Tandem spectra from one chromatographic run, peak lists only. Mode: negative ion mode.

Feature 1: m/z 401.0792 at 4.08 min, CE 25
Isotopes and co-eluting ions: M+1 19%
strong (>30%): 112.9850 331.1100 357.0905
medium (5-30%): 313.0988 264.8758 264.9377 180.9741 174.9566 216.2510 248.9082 88.9718 191.0582 239.8214

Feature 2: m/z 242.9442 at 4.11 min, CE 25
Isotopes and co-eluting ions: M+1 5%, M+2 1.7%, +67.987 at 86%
strong (>30%): 174.9559
medium (5-30%): 146.9608

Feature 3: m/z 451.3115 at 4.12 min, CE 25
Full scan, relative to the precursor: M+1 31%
strong (>30%): 451.3120
medium (5-30%): 214.9536 174.9559 301.9483
weak (<5%): 314.9109 149.9899 146.9729 190.0598

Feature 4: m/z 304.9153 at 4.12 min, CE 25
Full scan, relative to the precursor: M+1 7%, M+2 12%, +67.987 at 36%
strong (>30%): 174.9559
medium (5-30%): 146.9607
weak (<5%): 304.9150

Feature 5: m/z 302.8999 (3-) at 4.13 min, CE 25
strong (>30%): 166.9239
medium (5-30%): 174.9557 214.4990 84.4956 708.9275 88.6834 179.5430 104.2732 91.1236

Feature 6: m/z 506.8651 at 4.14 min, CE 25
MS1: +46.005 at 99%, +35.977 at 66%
strong (>30%): 174.9558 166.9242 115.9972 116.8941 217.9562 114.0109 312.0968 406.3028 110.1114

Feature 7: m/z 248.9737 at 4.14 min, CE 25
strong (>30%): 112.9849 248.9739
medium (5-30%): 180.9120 180.9235
weak (<5%): 180.9727

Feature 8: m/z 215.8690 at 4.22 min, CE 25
strong (>30%): 157.8626 125.8727

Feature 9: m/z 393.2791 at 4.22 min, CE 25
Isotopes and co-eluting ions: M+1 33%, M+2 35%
strong (>30%): 215.1549 325.1859 189.0082 215.1754 349.1444 308.6887

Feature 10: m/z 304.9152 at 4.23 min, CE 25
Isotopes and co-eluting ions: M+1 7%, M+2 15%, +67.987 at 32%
strong (>30%): 174.9559
medium (5-30%): 146.9608
weak (<5%): 304.9154

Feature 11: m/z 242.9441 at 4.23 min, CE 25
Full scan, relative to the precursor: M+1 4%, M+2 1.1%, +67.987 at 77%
strong (>30%): 174.9559
medium (5-30%): 146.9607

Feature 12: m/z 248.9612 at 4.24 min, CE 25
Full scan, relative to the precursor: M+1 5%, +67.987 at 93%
strong (>30%): 112.9849
medium (5-30%): 180.9116 180.9227
weak (<5%): 180.9718

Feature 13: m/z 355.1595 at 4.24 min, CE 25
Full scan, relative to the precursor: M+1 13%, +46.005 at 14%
strong (>30%): 355.1594
medium (5-30%): 116.9279 218.9825 99.9248 115.9199
weak (<5%): 218.9505 343.1564 215.9474 174.9553 172.9777 150.9441 84.9183

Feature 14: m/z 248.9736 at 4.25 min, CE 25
strong (>30%): 112.9849 248.9739
medium (5-30%): 180.9119 180.9233
weak (<5%): 180.9734

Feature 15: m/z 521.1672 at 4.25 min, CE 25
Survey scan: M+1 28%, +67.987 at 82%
strong (>30%): 385.1923 174.9561 112.9848
medium (5-30%): 248.9606 180.9728 316.8888 316.9503 248.9003 338.8801
weak (<5%): 81.0489 116.1517 116.0354

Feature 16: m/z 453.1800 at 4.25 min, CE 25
strong (>30%): 385.1926 112.9849 174.9560
medium (5-30%): 180.9734 248.9604 213.8631 248.9020 316.8917 338.8799 146.9609 357.2008
weak (<5%): 236.7546 392.3294 327.2415

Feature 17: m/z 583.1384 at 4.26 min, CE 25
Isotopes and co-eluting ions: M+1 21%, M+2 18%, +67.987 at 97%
strong (>30%): 174.9557 242.9438 515.1493 385.1933
medium (5-30%): 304.9141 310.9328 566.1169 334.9222 254.0547

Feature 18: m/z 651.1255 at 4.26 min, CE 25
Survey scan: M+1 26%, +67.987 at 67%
strong (>30%): 515.1509 174.9559
medium (5-30%): 242.9442 395.1863 304.9163 385.1944 310.9336 339.7955 152.0506 468.1161 83.9545

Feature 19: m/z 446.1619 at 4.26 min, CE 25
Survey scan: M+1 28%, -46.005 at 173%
strong (>30%): 174.9561 357.1746 242.9442
medium (5-30%): 401.1655 446.1650 301.9005 313.1856 322.9671 230.8292 173.8486

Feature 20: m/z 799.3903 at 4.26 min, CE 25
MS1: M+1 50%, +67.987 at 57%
strong (>30%): 385.1918 595.4203 214.2671
medium (5-30%): 174.9568 256.9512 468.4841 214.2463 372.8793 513.8769 163.2033

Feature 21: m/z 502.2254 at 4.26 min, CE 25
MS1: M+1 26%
strong (>30%): 190.9646 174.9559 385.2048 304.9137 215.0941 429.1964 341.9501
medium (5-30%): 82.8897

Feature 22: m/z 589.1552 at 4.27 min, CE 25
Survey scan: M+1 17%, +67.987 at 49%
strong (>30%): 385.1928 174.9561
medium (5-30%): 112.9851 215.2153 453.1809 242.9452 521.1084 180.9726 248.9616 358.4141 246.7842 550.4240 394.4100 217.8135 96.9152 146.8624 76.9499 91.1038

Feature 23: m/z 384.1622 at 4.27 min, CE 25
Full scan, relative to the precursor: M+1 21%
strong (>30%): 112.9847 358.1825 248.9067 115.9195
medium (5-30%): 180.9729 180.9000 215.0605 116.9277 215.0403 99.9249 248.9570 94.1027 286.7971

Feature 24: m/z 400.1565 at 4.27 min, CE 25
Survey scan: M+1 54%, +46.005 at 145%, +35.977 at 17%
strong (>30%): 355.1570 115.9198 99.9248 112.9847 216.1305
medium (5-30%): 263.9393 144.9225 116.9277

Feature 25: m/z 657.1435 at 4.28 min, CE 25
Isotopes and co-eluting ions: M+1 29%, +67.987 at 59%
strong (>30%): 385.1926 174.9555 242.9449
medium (5-30%): 453.1837 568.4113 521.1155 340.2763

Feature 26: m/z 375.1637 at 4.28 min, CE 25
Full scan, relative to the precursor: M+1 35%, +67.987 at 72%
strong (>30%): 375.1654 102.9561
medium (5-30%): 215.2009 238.8778 112.9848 238.9340 96.9689 96.9593 339.1589 170.9448 191.1214

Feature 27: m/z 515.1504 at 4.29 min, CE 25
strong (>30%): 174.9559 385.1919 515.1498
medium (5-30%): 242.9441 146.9607
weak (<5%): 310.8714 310.9309 301.9000 157.0001 439.7487 80.0886 158.0214 281.0208 105.8544

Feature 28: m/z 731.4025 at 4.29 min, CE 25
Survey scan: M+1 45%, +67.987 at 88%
strong (>30%): 385.1916 595.4278
medium (5-30%): 213.8221 174.9563 453.1783 301.9516 203.0486 116.1120

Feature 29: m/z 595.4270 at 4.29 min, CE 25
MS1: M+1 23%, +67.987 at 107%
strong (>30%): 595.4279
medium (5-30%): 112.9848
weak (<5%): 214.0981 323.2213 339.1570 255.2331 424.8841 116.8567 131.9854

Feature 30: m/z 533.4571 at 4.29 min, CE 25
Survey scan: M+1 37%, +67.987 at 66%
strong (>30%): 255.2338 533.4577
medium (5-30%): 174.9568
weak (<5%): 215.1341 253.2500 465.1611 142.0462

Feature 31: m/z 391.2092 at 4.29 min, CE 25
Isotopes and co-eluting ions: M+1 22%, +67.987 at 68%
strong (>30%): 391.2095 254.9232 347.1459 323.2213
medium (5-30%): 112.9848 255.2334 213.8033 174.9563 186.9299 306.0607 203.7815 102.9562 180.0084 151.1415

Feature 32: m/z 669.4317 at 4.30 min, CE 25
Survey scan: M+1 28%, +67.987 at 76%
strong (>30%): 323.2211 255.2317
medium (5-30%): 533.4590 112.9848 249.1440 133.9805

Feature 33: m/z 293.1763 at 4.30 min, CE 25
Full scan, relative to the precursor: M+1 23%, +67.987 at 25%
strong (>30%): 236.1061 221.1551 293.1790 89.0235 157.0116
medium (5-30%): 220.1466 156.9991 174.9556 181.1149 84.9950 288.1349 164.1517

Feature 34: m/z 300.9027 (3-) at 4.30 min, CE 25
strong (>30%): 164.9270
medium (5-30%): 255.2334 174.9562 254.9271 186.9387 232.9141 215.0931
weak (<5%): 215.1124 133.8710 79.5892 130.5328 136.9318 304.3117 161.9154 117.8498 107.3860 146.7530 188.9421 92.1726 335.5474 75.5937 104.1488

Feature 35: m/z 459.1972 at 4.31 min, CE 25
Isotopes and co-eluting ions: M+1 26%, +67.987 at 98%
strong (>30%): 323.2217 112.9850 214.1159 255.2328 174.9556
medium (5-30%): 254.9183 391.1464 291.9857

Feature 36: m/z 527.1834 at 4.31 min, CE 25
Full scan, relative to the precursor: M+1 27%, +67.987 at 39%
strong (>30%): 112.9847 323.2215 459.1428
medium (5-30%): 248.9014 254.9187 486.3533 457.8058 439.7079

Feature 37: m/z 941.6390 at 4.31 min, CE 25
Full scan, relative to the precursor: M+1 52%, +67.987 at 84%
strong (>30%): 595.4271 385.1934 805.6677
medium (5-30%): 674.3251 469.0831 321.7738 84.1048 172.1920

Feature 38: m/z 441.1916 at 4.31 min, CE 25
strong (>30%): 174.9560 304.9153 184.9503
medium (5-30%): 215.9298 395.1857 337.4012 430.7639

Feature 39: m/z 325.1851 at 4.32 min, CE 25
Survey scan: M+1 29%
strong (>30%): 325.1850
medium (5-30%): 189.0074 174.9571 188.9499 144.9436 188.9324 146.9619
weak (<5%): 210.9509 126.9050 104.9530 88.9469 110.9897

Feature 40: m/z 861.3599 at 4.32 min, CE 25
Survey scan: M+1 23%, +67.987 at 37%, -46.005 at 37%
strong (>30%): 725.3890 515.1522 385.1938 174.9556 88.0965 138.1578

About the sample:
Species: Homo sapiens
Instrument: ABI Sciex 6600 TripleTOF
Genotype: wild type
Material: Cultured cells
Strain: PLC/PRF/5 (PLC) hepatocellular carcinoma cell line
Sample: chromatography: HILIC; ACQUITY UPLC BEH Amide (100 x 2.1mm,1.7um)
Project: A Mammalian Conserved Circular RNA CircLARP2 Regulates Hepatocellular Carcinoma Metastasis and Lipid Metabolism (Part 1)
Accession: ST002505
